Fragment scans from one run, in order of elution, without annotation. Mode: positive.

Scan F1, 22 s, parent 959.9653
[104.1102 ... 7%; 169.9879 ... 6%; 259.9315 ... 6%; 391.9292 ... 7%; 434.8992 ... 6%; 444.8938 ... 6%; 504.8075 ... 6%; 540.4919 ... 11%; 543.6104 ... 6%; 660.8608 ... 7%; 690.9576 ... 6%; 737.4858 ... 6%; 749.0154 ... 10%; 769.8887 ... 6%; 859.0564 ... 5%; 884.4413 ... 5%; 891.8598 ... 7%; 922.0051 ... 48%; 948.6754 ... 7%; 957.9369 ... 6%; 957.9902 ... 14%; 959.9631 ... 100%]

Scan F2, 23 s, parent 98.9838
[87.0042 ... 12%; 98.9826 ... 100%]

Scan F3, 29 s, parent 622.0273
[122.9953 ... 3%; 204.9695 ... 3%; 246.9147 ... 3%; 269.9363 ... 3%; 274.9390 ... 2%; 283.8613 ... 3%; 289.9392 ... 4%; 294.8377 ... 2%; 296.8104 ... 3%; 308.9757 ... 3%; 333.9408 ... 4%; 352.9388 ... 2%; 393.9685 ... 6%; 461.4988 ... 3%; 463.5547 ... 3%; 478.0044 ... 4%; 520.0054 ... 2%; 540.0085 ... 6%; 547.1072 ... 3%; 565.5177 ... 3%; 578.8086 ... 3%; 622.0311 ... 100%]

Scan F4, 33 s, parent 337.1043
[97.0283 ... 8%; 188.9258 ... 6%; 196.0612 ... 9%; 246.8160 ... 8%; 258.8591 ... 8%; 291.0638 ... 6%; 303.0514 ... 9%; 309.8943 ... 10%; 311.9365 ... 9%; 323.0679 ... 9%; 335.1624 ... 7%; 337.1060 ... 100%]

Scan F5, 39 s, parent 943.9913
[469.8965 ... 10%; 512.3278 ... 7%; 533.5668 ... 4%; 568.8659 ... 4%; 571.8165 ... 7%; 628.7902 ... 10%; 639.2205 ... 4%; 657.2169 ... 6%; 662.9940 ... 5%; 812.4329 ... 6%; 819.6580 ... 4%; 829.6425 ... 6%; 859.6244 ... 4%; 922.0122 ... 6%; 943.9888 ... 100%]

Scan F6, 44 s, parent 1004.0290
[443.4396 ... 10%; 499.1764 ... 8%; 543.1298 ... 5%; 602.6006 ... 7%; 603.8013 ... 7%; 606.6599 ... 6%; 616.7373 ... 8%; 620.7559 ... 5%; 622.0220 ... 8%; 783.5268 ... 5%; 833.7907 ... 6%; 838.6945 ... 11%; 846.9754 ... 9%; 849.3559 ... 8%; 864.7663 ... 7%; 880.4727 ... 7%; 887.9579 ... 8%; 921.2108 ... 7%; 922.0225 ... 15%; 943.9904 ... 100%; 944.9951 ... 36%; 945.9538 ... 9%]

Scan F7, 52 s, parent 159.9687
[97.9663 ... 8%; 107.9493 ... 8%; 131.9737 ... 19%; 136.9597 ... 8%; 141.9568 ... 8%; 155.9762 ... 10%; 159.9685 ... 100%]

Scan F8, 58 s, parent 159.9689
[90.9492 ... 10%; 97.9672 ... 11%; 113.9622 ... 10%; 114.9709 ... 10%; 117.9356 ... 10%; 131.9767 ... 9%; 132.9592 ... 11%; 141.9575 ... 15%; 142.9850 ... 25%; 159.9686 ... 100%]

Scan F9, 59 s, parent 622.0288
[247.9329 ... 3%; 274.9475 ... 3%; 287.9464 ... 3%; 291.9393 ... 3%; 325.9589 ... 3%; 330.9406 ... 3%; 332.9429 ... 3%; 344.1347 ... 3%; 351.9571 ... 5%; 352.9538 ... 3%; 392.4658 ... 3%; 395.9641 ... 4%; 401.4282 ... 3%; 411.1942 ... 3%; 455.9859 ... 5%; 475.9806 ... 3%; 498.7343 ... 4%; 520.4221 ... 3%; 540.0114 ... 14%; 542.6689 ... 3%; 558.0109 ... 3%; 622.0286 ... 100%]

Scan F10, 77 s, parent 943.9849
[278.8731 ... 13%; 393.4069 ... 15%; 396.9310 ... 9%; 451.5333 ... 14%; 470.4506 ... 10%; 541.3026 ... 11%; 560.1997 ... 10%; 565.5639 ... 13%; 627.6147 ... 15%; 632.4606 ... 12%; 637.3557 ... 9%; 739.0244 ... 10%; 742.2531 ... 9%; 762.9675 ... 15%; 774.4376 ... 10%; 830.8936 ... 10%; 851.0936 ... 9%; 852.4777 ... 10%; 881.7348 ... 10%; 921.9973 ... 8%; 940.1863 ... 9%; 943.9897 ... 100%]

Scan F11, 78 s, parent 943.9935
[152.0578 ... 9%; 367.4031 ... 8%; 434.8355 ... 10%; 546.1608 ... 5%; 567.8434 ... 4%; 598.7345 ... 5%; 633.9805 ... 5%; 640.2036 ... 11%; 667.0510 ... 9%; 742.9117 ... 7%; 748.7988 ... 7%; 753.2930 ... 8%; 756.0805 ... 7%; 763.3814 ... 7%; 791.8683 ... 9%; 821.8045 ... 5%; 847.9228 ... 5%; 849.9636 ... 4%; 922.0185 ... 4%; 923.0325 ... 9%; 942.0943 ... 5%; 943.9933 ... 100%]

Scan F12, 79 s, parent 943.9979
[403.4639 ... 6%; 423.4802 ... 12%; 433.8458 ... 4%; 489.9633 ... 9%; 545.8195 ... 4%; 645.8884 ... 10%; 717.8337 ... 8%; 719.1273 ... 7%; 750.7574 ... 8%; 766.7403 ... 9%; 778.8351 ... 8%; 808.8915 ... 11%; 811.3783 ... 7%; 816.1843 ... 8%; 841.3891 ... 9%; 843.6682 ... 5%; 889.1015 ... 7%; 902.0071 ... 9%; 941.0614 ... 4%; 943.9880 ... 100%]

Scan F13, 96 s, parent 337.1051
[164.9767 ... 10%; 178.0202 ... 9%; 186.9699 ... 8%; 201.9965 ... 13%; 233.1242 ... 8%; 237.9011 ... 7%; 244.0477 ... 12%; 249.0143 ... 8%; 254.9966 ... 7%; 284.0298 ... 6%; 291.0368 ... 12%; 295.9736 ... 9%; 306.0004 ... 8%; 335.1695 ... 8%; 337.1069 ... 100%]

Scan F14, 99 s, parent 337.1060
[150.8190 ... 7%; 152.0575 ... 8%; 201.0618 ... 11%; 201.1593 ... 4%; 212.0689 ... 7%; 218.9269 ... 7%; 265.0026 ... 12%; 279.0709 ... 9%; 290.9377 ... 12%; 299.0072 ... 12%; 299.9544 ... 15%; 310.0112 ... 9%; 311.0582 ... 4%; 327.1682 ... 9%; 331.1992 ... 7%; 334.9193 ... 6%; 337.1083 ... 100%]

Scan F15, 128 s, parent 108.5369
[87.0028 ... 100%; 88.0256 ... 27%; 90.9037 ... 15%; 96.0087 ... 54%]

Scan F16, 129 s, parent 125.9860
[84.9593 ... 100%; 88.0249 ... 8%; 100.9909 ... 9%; 102.9561 ... 9%; 112.9773 ... 8%; 115.0263 ... 10%; 116.0311 ... 13%; 116.9684 ... 7%]

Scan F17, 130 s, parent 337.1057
[192.8764 ... 8%; 208.0015 ... 8%; 241.0268 ... 7%; 246.0093 ... 10%; 248.0152 ... 12%; 249.0773 ... 11%; 255.9919 ... 7%; 261.1043 ... 12%; 263.0577 ... 14%; 272.1250 ... 13%; 302.1067 ... 9%; 306.8909 ... 8%; 310.9414 ... 11%; 312.8644 ... 7%; 314.8087 ... 7%; 314.8789 ... 6%; 325.7911 ... 5%; 331.1949 ... 9%; 335.0786 ... 7%; 335.1702 ... 8%; 335.2905 ... 6%; 337.1041 ... 100%]

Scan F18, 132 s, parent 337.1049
[171.0640 ... 6%; 186.9870 ... 6%; 211.0185 ... 16%; 220.9604 ... 13%; 221.9113 ... 9%; 227.0630 ... 15%; 244.8740 ... 8%; 255.8602 ... 10%; 263.9405 ... 12%; 271.9153 ... 6%; 288.8782 ... 10%; 290.0441 ... 11%; 313.2005 ... 12%; 314.9011 ... 9%; 315.9057 ... 8%; 319.1436 ... 12%; 331.2209 ... 12%; 337.1082 ... 100%]

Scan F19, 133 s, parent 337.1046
[170.9892 ... 13%; 176.9882 ... 9%; 191.0736 ... 8%; 201.0048 ... 7%; 249.0338 ... 12%; 250.0076 ... 7%; 254.8627 ... 10%; 283.0880 ... 11%; 312.0662 ... 18%; 313.9274 ... 6%; 314.0846 ... 6%; 331.1596 ... 9%; 335.1591 ... 18%; 337.1052 ... 100%]

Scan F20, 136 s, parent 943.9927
[342.0612 ... 9%; 443.5016 ... 17%; 518.2074 ... 9%; 518.9355 ... 11%; 521.4096 ... 10%; 566.4833 ... 13%; 629.1530 ... 12%; 682.8859 ... 15%; 685.0927 ... 10%; 695.3237 ... 11%; 698.8569 ... 9%; 726.3722 ... 10%; 753.7361 ... 9%; 757.5318 ... 13%; 760.7800 ... 14%; 779.7206 ... 12%; 820.5333 ... 12%; 940.7214 ... 11%; 940.9906 ... 11%; 941.4624 ... 10%; 941.6808 ... 23%; 943.9887 ... 100%]

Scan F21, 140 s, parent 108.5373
[86.5063 ... 7%; 87.0028 ... 22%; 95.0127 ... 8%; 96.0109 ... 20%; 96.5110 ... 8%; 97.5139 ... 27%; 98.5120 ... 100%; 99.1833 ... 4%]

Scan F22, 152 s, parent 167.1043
[84.9580 ... 26%; 102.9698 ... 8%; 112.9912 ... 4%; 120.9830 ... 10%; 122.9571 ... 5%; 125.9475 ... 3%; 125.9849 ... 15%; 143.0217 ... 5%; 143.9970 ... 17%; 144.0294 ... 7%; 148.0374 ... 5%; 152.0377 ... 6%; 162.0021 ... 4%; 167.1054 ... 100%]

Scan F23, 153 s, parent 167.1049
[84.9590 ... 62%; 95.0856 ... 6%; 102.9676 ... 14%; 125.9868 ... 17%; 131.0030 ... 9%; 142.0207 ... 7%; 143.9960 ... 19%; 144.9639 ... 5%; 146.0059 ... 8%; 162.0065 ... 11%; 167.1048 ... 100%]

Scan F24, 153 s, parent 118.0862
[104.0299 ... 6%; 118.0862 ... 100%]

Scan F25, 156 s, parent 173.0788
[83.0227 ... 9%; 113.0233 ... 14%; 115.0368 ... 13%; 125.9626 ... 9%; 128.0671 ... 12%; 131.9297 ... 10%; 132.0039 ... 6%; 149.9372 ... 26%; 149.9915 ... 8%; 150.0152 ... 100%; 152.1878 ... 10%; 153.9591 ... 9%; 154.9674 ... 12%; 155.9751 ... 13%; 161.0831 ... 6%; 165.0071 ... 7%; 167.9522 ... 9%; 173.0796 ... 33%]

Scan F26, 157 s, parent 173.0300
[88.0149 ... 9%; 104.0065 ... 7%; 110.9740 ... 6%; 128.9870 ... 11%; 132.0042 ... 23%; 143.9725 ... 10%; 146.9982 ... 6%; 150.0155 ... 100%; 151.9354 ... 14%; 162.0084 ... 8%; 168.0186 ... 6%]

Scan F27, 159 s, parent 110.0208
[77.9976 ... 28%; 86.0062 ... 66%; 87.0033 ... 65%; 95.0109 ... 23%; 96.0081 ... 100%; 99.0134 ... 44%; 99.9469 ... 13%; 105.0166 ... 26%]

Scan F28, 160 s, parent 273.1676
[119.0035 ... 7%; 155.0586 ... 8%; 193.0461 ... 10%; 250.9402 ... 8%; 252.9177 ... 7%; 266.8782 ... 7%; 273.1664 ... 100%]

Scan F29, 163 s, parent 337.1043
[120.0792 ... 8%; 134.9874 ... 10%; 153.8459 ... 13%; 173.0154 ... 12%; 182.9527 ... 8%; 188.9351 ... 10%; 191.9815 ... 16%; 206.9723 ... 9%; 231.0264 ... 8%; 244.9258 ... 17%; 244.9911 ... 8%; 258.9655 ... 10%; 262.9254 ... 9%; 264.9091 ... 7%; 275.0826 ... 11%; 282.9639 ... 11%; 291.0418 ... 12%; 295.9780 ... 9%; 310.0406 ... 7%; 313.9396 ... 9%; 326.9575 ... 12%; 337.1041 ... 100%]

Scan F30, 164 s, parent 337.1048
[155.1056 ... 10%; 184.9771 ... 4%; 190.9537 ... 9%; 191.9857 ... 9%; 192.8767 ... 10%; 248.9174 ... 9%; 254.9980 ... 7%; 259.0382 ... 7%; 263.0821 ... 10%; 273.9767 ... 11%; 283.0844 ... 13%; 284.0718 ... 6%; 297.0146 ... 8%; 311.0876 ... 7%; 312.9211 ... 9%; 319.1297 ... 9%; 320.9736 ... 6%; 330.1087 ... 16%; 331.2125 ... 7%; 332.2274 ... 6%; 337.1011 ... 100%]

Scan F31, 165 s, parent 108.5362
[87.0046 ... 100%; 95.0127 ... 17%; 96.0033 ... 28%; 105.0159 ... 28%]

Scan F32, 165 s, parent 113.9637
[90.9478 ... 76%; 100.9877 ... 10%; 111.9899 ... 17%; 112.0374 ... 18%; 113.9633 ... 100%]

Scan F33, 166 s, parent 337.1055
[138.9841 ... 6%; 140.9756 ... 7%; 149.0179 ... 7%; 185.9620 ... 9%; 207.0130 ... 5%; 221.0014 ... 7%; 244.9954 ... 7%; 246.9833 ... 10%; 254.9935 ... 7%; 262.9207 ... 5%; 279.1256 ... 7%; 289.1173 ... 7%; 300.9589 ... 8%; 301.9695 ... 12%; 308.9015 ... 5%; 311.1865 ... 6%; 335.1766 ... 5%; 337.1066 ... 100%]

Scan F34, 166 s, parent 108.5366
[87.0047 ... 70%; 90.8985 ... 24%; 90.9533 ... 40%; 96.0095 ... 100%]

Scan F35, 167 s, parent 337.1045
[170.8958 ... 7%; 178.0781 ... 4%; 197.0328 ... 5%; 211.9811 ... 7%; 217.9588 ... 6%; 219.0080 ... 5%; 221.0809 ... 5%; 222.9047 ... 6%; 247.9927 ... 8%; 271.0373 ... 6%; 272.9959 ... 6%; 274.0233 ... 7%; 275.1288 ... 5%; 277.0627 ... 8%; 291.0912 ... 7%; 297.9434 ... 4%; 319.2933 ... 6%; 320.1360 ... 5%; 331.8983 ... 6%; 335.0069 ... 4%; 335.1190 ... 8%; 337.1057 ... 100%]

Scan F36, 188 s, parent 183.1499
[109.0988 ... 8%; 113.9636 ... 33%; 124.0421 ... 10%; 128.0198 ... 7%; 130.9998 ... 9%; 131.9742 ... 4%; 138.0891 ... 7%; 141.0099 ... 5%; 141.9577 ... 23%; 143.9995 ... 10%; 156.1163 ... 6%; 156.1389 ... 100%; 157.1361 ... 4%; 159.9697 ... 98%; 160.9717 ... 8%; 177.9762 ... 6%; 183.1464 ... 82%]

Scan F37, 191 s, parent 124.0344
[90.9467 ... 26%; 96.0439 ... 39%; 106.0253 ... 44%; 113.0369 ... 48%; 113.9620 ... 42%; 114.0107 ... 44%; 124.0381 ... 100%]

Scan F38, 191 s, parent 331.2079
[149.0614 ... 16%; 150.0614 ... 5%; 201.0050 ... 5%; 203.0216 ... 4%; 203.9685 ... 5%; 235.9510 ... 7%; 235.9840 ... 5%; 242.9486 ... 5%; 248.9605 ... 4%; 258.0128 ... 6%; 267.9719 ... 5%; 274.8592 ... 8%; 283.9816 ... 6%; 284.1327 ... 5%; 284.9703 ... 4%; 287.0804 ... 5%; 287.9154 ... 8%; 298.0286 ... 5%; 305.1210 ... 5%; 315.1142 ... 6%; 329.2271 ... 5%; 331.2075 ... 100%]

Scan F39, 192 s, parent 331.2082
[98.9813 ... 10%; 133.0639 ... 7%; 149.0555 ... 6%; 150.9574 ... 6%; 210.0359 ... 6%; 215.1219 ... 6%; 233.0320 ... 10%; 238.9279 ... 10%; 256.1587 ... 12%; 257.0052 ... 19%; 260.9657 ... 6%; 261.0122 ... 6%; 262.1074 ... 4%; 262.9482 ... 6%; 270.0216 ... 8%; 290.9649 ... 7%; 292.9466 ... 6%; 295.9098 ... 5%; 329.1432 ... 4%; 329.1957 ... 43%; 329.2573 ... 10%; 331.2101 ... 100%]

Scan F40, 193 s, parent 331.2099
[115.9534 ... 6%; 128.1109 ... 9%; 156.9784 ... 8%; 166.8637 ... 8%; 169.0980 ... 5%; 184.9435 ... 10%; 186.9255 ... 7%; 194.9014 ... 8%; 213.0430 ... 6%; 238.0395 ... 5%; 246.9845 ... 5%; 253.9701 ... 4%; 263.1192 ... 6%; 265.9973 ... 7%; 268.9435 ... 11%; 273.0653 ... 9%; 282.9677 ... 9%; 299.0139 ... 5%; 306.0868 ... 11%; 309.1044 ... 9%; 329.1900 ... 21%; 331.2093 ... 100%]

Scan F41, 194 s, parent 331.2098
[111.0394 ... 9%; 125.0038 ... 8%; 133.1033 ... 11%; 139.0120 ... 8%; 140.0696 ... 12%; 149.0560 ... 10%; 179.0699 ... 9%; 199.9667 ... 10%; 203.9435 ... 8%; 213.0406 ... 10%; 221.0323 ... 9%; 248.9591 ... 10%; 251.1128 ... 8%; 253.0773 ... 8%; 256.9718 ... 10%; 263.0597 ... 9%; 283.9155 ... 11%; 284.9352 ... 8%; 307.1098 ... 10%; 316.1220 ... 8%; 329.1891 ... 39%; 331.2118 ... 100%]

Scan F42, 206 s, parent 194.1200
[131.0070 ... 4%; 135.0398 ... 15%; 143.0268 ... 8%; 156.9581 ... 6%; 161.0083 ... 6%; 165.0117 ... 9%; 170.9579 ... 8%; 194.1177 ... 100%]

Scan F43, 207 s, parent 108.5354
[86.0065 ... 23%; 87.0030 ... 87%; 96.0097 ... 100%; 99.0137 ... 10%; 99.9482 ... 22%]

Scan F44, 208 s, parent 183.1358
[93.0718 ... 5%; 97.9696 ... 9%; 113.9532 ... 4%; 131.9759 ... 9%; 141.9367 ... 5%; 141.9576 ... 18%; 143.0845 ... 4%; 146.0626 ... 5%; 146.8619 ... 3%; 156.1375 ... 6%; 158.9419 ... 4%; 158.9716 ... 4%; 159.9710 ... 36%; 161.0115 ... 5%; 161.1003 ... 5%; 161.1341 ... 3%; 165.0584 ... 5%; 171.9711 ... 4%; 177.9769 ... 8%; 178.9953 ... 7%; 179.1110 ... 4%; 183.1371 ... 100%]

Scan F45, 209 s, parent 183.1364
[113.9608 ... 4%; 126.0387 ... 6%; 131.9564 ... 5%; 131.9754 ... 9%; 141.9622 ... 11%; 146.9732 ... 5%; 146.9966 ... 7%; 151.1123 ... 5%; 154.9929 ... 4%; 156.1408 ... 6%; 159.9704 ... 43%; 160.9712 ... 5%; 162.1023 ... 7%; 164.9872 ... 4%; 165.1272 ... 6%; 174.0172 ... 6%; 175.0228 ... 3%; 177.9555 ... 6%; 177.9761 ... 6%; 178.9688 ... 3%; 183.1344 ... 100%]

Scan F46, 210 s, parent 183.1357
[84.9597 ... 11%; 97.9676 ... 8%; 113.9668 ... 7%; 118.1591 ... 10%; 124.0392 ... 7%; 141.9597 ... 29%; 147.9711 ... 6%; 149.0134 ... 9%; 155.0232 ... 7%; 155.9694 ... 7%; 159.9676 ... 67%; 161.9774 ... 10%; 177.9810 ... 5%; 178.9613 ... 7%; 183.1371 ... 100%]

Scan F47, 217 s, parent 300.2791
[76.0458 ... 10%; 140.1445 ... 26%; 154.9453 ... 10%; 168.9798 ... 8%; 192.1466 ... 6%; 193.0281 ... 18%; 193.1208 ... 5%; 198.9394 ... 6%; 209.1590 ... 8%; 215.0113 ... 7%; 235.1675 ... 7%; 237.0172 ... 7%; 240.2406 ... 6%; 253.2408 ... 8%; 263.7387 ... 11%; 263.9225 ... 8%; 272.0161 ... 9%; 276.2589 ... 7%; 279.0072 ... 10%; 279.0493 ... 7%; 298.1410 ... 6%; 300.2802 ... 100%]

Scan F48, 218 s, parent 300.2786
[77.0948 ... 8%; 84.9612 ... 12%; 140.1404 ... 31%; 171.1310 ... 8%; 175.9511 ... 11%; 184.9392 ... 8%; 200.0025 ... 13%; 209.1512 ... 8%; 232.9937 ... 10%; 235.1598 ... 9%; 236.9701 ... 16%; 237.0235 ... 12%; 252.0352 ... 12%; 258.0129 ... 10%; 262.2202 ... 14%; 263.0111 ... 11%; 263.9406 ... 9%; 275.1966 ... 15%; 276.2451 ... 11%; 277.9346 ... 11%; 293.9658 ... 13%; 300.2817 ... 100%]

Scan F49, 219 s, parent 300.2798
[128.0687 ... 8%; 140.1447 ... 13%; 141.1471 ... 5%; 151.0078 ... 6%; 156.0016 ... 6%; 211.0035 ... 6%; 217.8637 ... 6%; 220.9978 ... 9%; 221.9960 ... 6%; 225.0312 ... 5%; 226.1241 ... 5%; 232.9748 ... 7%; 239.0516 ... 10%; 249.0039 ... 5%; 258.1050 ... 5%; 263.7292 ... 8%; 267.0206 ... 8%; 273.0246 ... 7%; 275.2091 ... 7%; 291.9425 ... 9%; 294.9601 ... 9%; 300.2806 ... 100%]

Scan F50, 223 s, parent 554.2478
[95.0003 ... 4%; 136.0585 ... 5%; 164.9495 ... 4%; 263.1039 ... 4%; 308.9982 ... 4%; 340.2145 ... 5%; 345.8950 ... 4%; 375.7950 ... 4%; 418.8876 ... 5%; 423.8694 ... 4%; 440.7102 ... 5%; 444.7678 ... 4%; 463.0570 ... 5%; 466.0925 ... 5%; 483.3564 ... 4%; 485.1143 ... 4%; 518.2175 ... 10%; 519.5075 ... 5%; 526.4705 ... 4%; 536.2371 ... 35%; 538.2444 ... 6%; 554.2473 ... 100%]

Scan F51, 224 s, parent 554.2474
[78.9830 ... 12%; 189.1611 ... 12%; 195.0162 ... 13%; 202.8916 ... 15%; 231.8958 ... 16%; 252.9439 ... 15%; 316.0196 ... 12%; 316.9706 ... 15%; 320.0341 ... 13%; 320.9952 ... 12%; 415.0874 ... 14%; 430.8827 ... 14%; 446.9595 ... 12%; 456.0978 ... 13%; 495.9462 ... 16%; 515.3240 ... 12%; 528.5693 ... 22%; 530.9905 ... 12%; 536.1732 ... 13%; 536.2384 ... 57%; 537.9057 ... 13%; 554.2466 ... 100%]

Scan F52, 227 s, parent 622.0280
[212.9169 ... 3%; 230.0028 ... 2%; 247.9309 ... 3%; 269.9365 ... 4%; 287.9552 ... 4%; 289.9426 ... 5%; 333.9538 ... 3%; 334.9389 ... 2%; 351.9706 ... 3%; 391.9672 ... 3%; 411.9940 ... 4%; 455.9929 ... 2%; 461.1130 ... 2%; 475.5475 ... 3%; 477.9948 ... 4%; 491.1062 ... 2%; 494.8259 ... 4%; 526.9988 ... 3%; 536.0861 ... 2%; 540.0020 ... 11%; 541.0254 ... 2%; 622.0309 ... 100%]

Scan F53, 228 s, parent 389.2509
[135.0038 ... 6%; 184.9449 ... 5%; 193.9840 ... 7%; 222.9408 ... 6%; 226.9588 ... 7%; 239.0451 ... 8%; 242.9462 ... 7%; 285.0273 ... 7%; 289.0008 ... 7%; 301.2060 ... 5%; 313.9937 ... 9%; 316.9305 ... 7%; 324.3707 ... 9%; 330.9146 ... 7%; 332.0924 ... 9%; 343.0259 ... 5%; 346.1119 ... 6%; 353.9573 ... 9%; 370.2760 ... 9%; 387.1607 ... 7%; 387.2256 ... 15%; 389.2491 ... 100%]

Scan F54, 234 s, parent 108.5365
[87.0044 ... 100%; 95.9896 ... 42%; 96.0102 ... 28%]

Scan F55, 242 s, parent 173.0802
[90.9038 ... 4%; 102.9667 ... 10%; 110.9780 ... 8%; 122.0117 ... 6%; 132.0008 ... 27%; 143.9988 ... 11%; 149.9417 ... 16%; 150.0139 ... 100%; 151.9356 ... 6%; 167.9541 ... 7%; 173.0779 ... 22%]

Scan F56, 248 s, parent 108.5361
[77.9991 ... 100%; 83.0163 ... 29%; 87.0040 ... 27%; 96.0091 ... 63%]

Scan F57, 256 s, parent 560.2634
[184.9826 ... 7%; 226.9833 ... 8%; 281.0760 ... 7%; 308.1272 ... 6%; 333.9782 ... 9%; 345.3973 ... 9%; 408.0772 ... 7%; 415.4948 ... 7%; 416.9244 ... 7%; 433.1160 ... 7%; 439.7302 ... 8%; 440.9515 ... 7%; 493.2402 ... 12%; 498.4861 ... 10%; 504.2608 ... 7%; 507.4915 ... 7%; 524.2476 ... 20%; 525.2325 ... 7%; 542.2574 ... 11%; 557.2471 ... 10%; 558.2322 ... 11%; 560.2659 ... 100%]

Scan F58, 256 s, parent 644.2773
[83.0212 ... 5%; 304.8757 ... 5%; 326.8907 ... 5%; 411.1346 ... 4%; 427.0818 ... 4%; 454.8597 ... 6%; 513.5525 ... 4%; 520.2230 ... 5%; 536.2404 ... 14%; 545.9626 ... 8%; 550.6343 ... 4%; 552.6125 ... 5%; 554.0647 ... 4%; 554.2426 ... 100%; 555.2474 ... 28%; 556.2703 ... 6%; 561.9470 ... 4%; 568.4312 ... 4%; 572.2607 ... 25%; 573.2677 ... 5%; 573.5320 ... 5%; 581.1752 ... 5%]

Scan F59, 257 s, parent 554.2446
[161.9636 ... 5%; 225.0830 ... 4%; 295.0027 ... 4%; 329.0251 ... 5%; 336.9650 ... 4%; 404.4960 ... 4%; 421.9540 ... 6%; 430.9758 ... 5%; 460.7435 ... 4%; 479.5859 ... 5%; 485.5630 ... 5%; 500.2108 ... 10%; 518.2350 ... 16%; 519.5031 ... 5%; 520.2224 ... 4%; 524.5728 ... 5%; 527.4822 ... 5%; 529.4991 ... 5%; 536.2397 ... 13%; 538.2443 ... 6%; 540.5107 ... 5%; 554.2465 ... 100%]

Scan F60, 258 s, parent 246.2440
[106.0898 ... 8%; 128.9884 ... 9%; 132.9850 ... 9%; 133.0160 ... 18%; 149.0128 ... 6%; 154.9483 ... 8%; 165.9581 ... 6%; 174.1061 ... 5%; 201.9407 ... 7%; 204.0361 ... 9%; 210.0379 ... 7%; 218.9989 ... 8%; 223.0298 ... 9%; 228.2331 ... 6%; 246.2456 ... 100%]

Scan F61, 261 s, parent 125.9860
[84.9588 ... 100%; 97.0291 ... 22%; 102.0234 ... 12%; 102.9699 ... 30%; 104.0145 ... 15%; 107.0324 ... 7%; 114.0240 ... 12%; 115.0285 ... 32%; 116.0037 ... 8%; 123.0263 ... 11%]

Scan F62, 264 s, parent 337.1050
[82.9443 ... 7%; 169.0087 ... 5%; 173.9653 ... 6%; 176.0103 ... 7%; 198.9541 ... 11%; 198.9784 ... 8%; 200.0699 ... 8%; 205.0561 ... 5%; 223.0830 ... 6%; 238.9479 ... 7%; 258.9868 ... 7%; 265.0811 ... 6%; 274.9827 ... 6%; 276.0200 ... 7%; 278.0499 ... 8%; 296.0643 ... 6%; 302.0963 ... 8%; 305.2660 ... 7%; 328.1072 ... 5%; 332.2305 ... 7%; 335.2179 ... 7%; 337.1038 ... 100%]

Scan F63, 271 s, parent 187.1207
[97.9243 ... 5%; 124.9580 ... 6%; 131.9632 ... 6%; 142.0413 ... 10%; 144.9615 ... 6%; 145.1045 ... 6%; 146.9607 ... 9%; 146.9967 ... 9%; 150.1347 ... 5%; 162.9118 ... 5%; 163.1102 ... 7%; 163.9357 ... 4%; 164.1129 ... 10%; 165.0772 ... 24%; 166.0143 ... 8%; 174.0446 ... 8%; 181.1244 ... 13%; 181.9509 ... 13%; 182.9574 ... 6%; 183.0169 ... 6%; 184.0516 ... 10%; 187.1229 ... 100%]

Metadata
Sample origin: Mus musculus
MS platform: maXis
Preparation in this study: Tissue and biofluid extracts analysed by LC-MS/MS on a Bruker maXis qTOF; dilution series and pooled mixes included as quality controls.
Material: fetal intestine
Project: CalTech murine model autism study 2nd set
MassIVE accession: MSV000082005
